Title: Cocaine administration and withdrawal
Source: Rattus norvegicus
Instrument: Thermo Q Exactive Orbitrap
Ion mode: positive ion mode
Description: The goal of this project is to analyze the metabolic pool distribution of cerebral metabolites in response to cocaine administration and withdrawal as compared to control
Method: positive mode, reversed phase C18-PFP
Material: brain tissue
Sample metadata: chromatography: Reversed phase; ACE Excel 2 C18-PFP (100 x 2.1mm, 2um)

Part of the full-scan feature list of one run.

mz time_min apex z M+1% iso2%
414.1 3.89 3.4e4 - - -
630.1 3.89 3.3e4 - - -
497.9 3.89 3.1e4 1 46 -
400.1 3.89 2.7e4 - - -
782.1 3.89 2.6e4 - - -
455.4 3.90 4.5e4 - - -
650.3 3.90 3.6e4 1 65 -
972.7 3.91 6.9e4 1 55 -
335.2 3.91 5.7e4 1 33 15
222.1 3.91 4.5e4 - - -
190.1 3.91 3.4e4 - - -
164.1 3.92 7.4e4 - - -
504.3 3.92 3.5e4 - - -
502.9 3.93 7.8e4 - - -
975.6 3.93 5.2e4 - - -
494.2 3.93 4.8e4 1 50 -
810.6 3.93 2.6e4 - - -
966.0 3.94 5.3e4 - - -
224.1 3.94 4.9e4 - - -
672.5 3.94 4.9e4 1 37 -
218.1 3.94 4.9e4 - - -
977.5 3.94 3.8e4 1 82 -
148.2 3.94 3.6e4 - - -
934.9 3.94 2.5e4 - - -
904.6 3.94 8.0e4 1 25 -
211.3 3.94 6.3e4 - - -
284.1 3.94 5.2e4 - - -
642.2 3.94 3.6e4 - - -
900.8 3.94 3.4e4 - - -
988.6 3.94 2.9e4 - - -
844.8 3.94 2.7e4 - - -
592.5 3.94 2.6e4 - - -
884.6 3.94 2.5e4 - - -
912.8 3.95 1.2e5 1 57 30
904.2 3.95 1.0e5 - - -
912.4 3.95 7.5e4 - - -
146.3 3.95 7.3e4 - - -
159.2 3.95 7.1e4 - - -
274.2 3.95 4.8e4 - - -
930.7 3.95 3.2e4 - - -
915.7 3.95 2.9e4 - - -
154.3 3.95 2.6e4 - - -
292.9 3.96 9.6e4 - - -
875.5 3.96 2.8e4 1 63 -
990.9 3.96 2.7e4 - - -
147.1 3.96 1.3e5 - - -
516.4 3.96 5.9e4 - - -
526.1 3.96 4.5e4 - - -
319.2 3.96 3.8e4 - - -
694.6 3.96 2.7e4 - - -
897.9 3.96 2.6e4 - - -
536.0 3.97 6.7e4 - - -
317.2 3.97 5.8e4 - - -
294.2 3.97 5.8e4 - - -
524.7 3.97 5.6e4 - - -
318.2 3.97 5.1e4 - - -
101.2 3.97 3.9e4 - - -
912.0 3.97 3.5e4 - - -
841.5 3.97 3.5e4 - - -
334.0 3.97 2.8e4 - - -
694.4 3.97 2.7e4 - - -
853.1 3.97 2.5e4 - - -
901.5 3.98 3.8e4 1 71 -
481.4 3.98 2.7e4 - - -
305.1 3.99 5.9e4 - - -
203.1 3.99 5.7e4 - - -
546.8 4.00 8.6e4 - - -
538.3 4.01 6.4e4 - - -
242.0 4.01 6.4e4 - - -
557.8 4.01 4.3e4 1 43 -
925.5 4.01 2.9e4 - - -
498.5 4.01 2.8e4 1 38 -
745.1 4.01 2.6e4 - - -
111.2 4.01 2.5e4 - - -
722.5 4.01 3.6e4 - - -
740.3 4.01 3.6e4 - - -
787.1 4.01 2.7e4 - - -
298.2 4.02 7.6e4 - - -
773.6 4.02 5.7e4 - - -
936.7 4.02 5.7e4 - - -
775.6 4.02 4.9e4 - - -
926.2 4.02 4.1e4 - - -
776.6 4.02 4.1e4 - - -
812.6 4.02 3.8e4 - - -
877.7 4.02 3.2e4 - - -
981.6 4.02 3.0e4 - - -
428.4 4.02 2.7e4 - - -
965.1 4.02 2.6e4 - - -
776.2 4.03 6.6e4 - - -
789.7 4.03 6.0e4 1 43 -
299.2 4.03 5.3e4 - - -
340.3 4.03 4.6e4 1 35 -
775.2 4.03 4.5e4 - - -
812.1 4.03 4.1e4 - - -
873.7 4.03 4.0e4 1 61 -
973.0 4.03 3.9e4 - - -
961.6 4.03 3.6e4 - - -
300.3 4.03 3.5e4 - - -
796.0 4.03 3.2e4 - - -
933.5 4.03 3.1e4 - - -
